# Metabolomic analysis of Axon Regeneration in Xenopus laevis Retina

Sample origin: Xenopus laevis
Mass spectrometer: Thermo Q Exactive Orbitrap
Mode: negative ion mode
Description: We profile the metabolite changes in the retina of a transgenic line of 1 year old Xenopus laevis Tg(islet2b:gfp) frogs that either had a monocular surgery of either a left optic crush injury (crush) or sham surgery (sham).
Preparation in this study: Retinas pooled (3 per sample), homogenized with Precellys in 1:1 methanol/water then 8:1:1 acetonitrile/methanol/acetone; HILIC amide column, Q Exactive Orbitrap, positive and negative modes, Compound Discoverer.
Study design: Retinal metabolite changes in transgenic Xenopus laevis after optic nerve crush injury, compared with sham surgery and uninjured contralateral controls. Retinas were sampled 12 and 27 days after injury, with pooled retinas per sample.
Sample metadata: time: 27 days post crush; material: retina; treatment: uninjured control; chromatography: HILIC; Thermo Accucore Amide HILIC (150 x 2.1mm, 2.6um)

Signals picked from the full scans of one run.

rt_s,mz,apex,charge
165,209.0613,3.4e3,-
165,115.0025,3.4e3,-
165,197.8893,3.1e3,-
165,159.8779,2.9e3,-
165,140.9118,2.9e3,-
165,789.4420,2.4e3,-
165,280.9618,2.4e3,-
165,145.9488,2.4e3,-
165,191.9284,2.3e3,-
165,221.8421,2.2e3,-
165,117.0195,1.9e3,-
165,188.8607,1.5e3,-
166,105.9592,8.0e3,-
166,325.1845,7.8e3,-
166,222.0800,6.4e3,-
166,180.9886,4.6e3,-
166,594.3224,4.3e3,-
166,836.5245,2.6e3,-
166,297.8694,2.5e3,-
166,128.8770,2.5e3,-
166,275.8800,2.4e3,-
166,87.7166,2.4e3,-
166,131.0348,2.1e3,-
166,238.0929,1.9e3,-
166,332.1231,1.9e3,-
166,152.9246,1.8e3,-
166,208.8263,1.7e3,-
166,87.7176,1.4e3,-
167,68.9944,3.3e4,-
167,172.0833,7.3e3,-
167,262.9761,6.1e3,-
167,271.0064,5.8e3,-
167,311.1689,5.1e3,-
167,249.9421,4.5e3,-
167,218.1031,4.1e3,-
167,265.1481,4.1e3,-
167,192.9893,3.2e3,-
167,150.9406,3.2e3,-
167,452.9234,3.1e3,-
167,179.8398,3.0e3,-
167,160.8380,3.0e3,-
167,130.9915,2.5e3,-
167,218.9923,2.4e3,-
167,131.9892,2.4e3,-
167,138.9059,2.3e3,-
167,299.8664,2.3e3,-
167,165.8358,2.0e3,-
167,121.9430,1.9e3,-
167,190.9966,1.6e3,-
167,112.9966,1.5e3,-
168,201.1222,3.1e3,-
168,209.0038,2.7e3,-
168,520.9106,2.2e3,-
168,112.9718,1.9e3,-
168,195.8177,1.6e3,-
168,220.0991,1.6e3,-
169,187.8604,2.6e4,-
169,187.1064,4.1e3,-
169,288.0879,2.8e3,-
169,84.9893,1.8e3,-
170,196.8108,2.0e4,-
170,208.9874,4.1e3,-
170,301.1001,2.2e3,-
170,325.1075,1.7e3,-
170,345.9826,1.7e3,-
171,107.9927,2.4e4,-
171,105.0181,7.8e3,-
173,789.3895,1.9e3,-
175,137.0082,3.3e4,-
175,180.9724,3.2e4,-
175,128.9585,3.1e4,-
175,136.8609,1.6e4,-
175,155.8732,1.5e4,-
175,189.9309,1.2e4,-
175,126.9039,3.9e3,-
175,223.8492,3.4e3,-
175,789.4074,2.4e3,-
175,224.9825,2.1e3,-
177,178.8148,1.5e4,-
177,157.8622,4.5e3,-
177,164.8991,4.2e3,-
177,245.7926,4.0e3,-
177,163.8462,3.9e3,-
177,179.8397,3.4e3,-
177,124.9539,1.8e3,-
178,186.1030,3.8e4,1
178,128.9585,3.6e4,-
178,189.8575,3.6e4,-
178,214.1346,3.5e4,-
178,259.8163,3.4e4,-
178,68.9944,3.2e4,-
178,186.0014,3.2e4,-
178,139.0010,3.1e4,-
178,200.1188,3.1e4,-
178,171.0072,2.8e4,-
178,209.8333,2.7e4,-
178,181.0360,2.7e4,-
178,135.9700,2.7e4,-
178,381.1603,2.7e4,1
178,180.8990,2.5e4,-
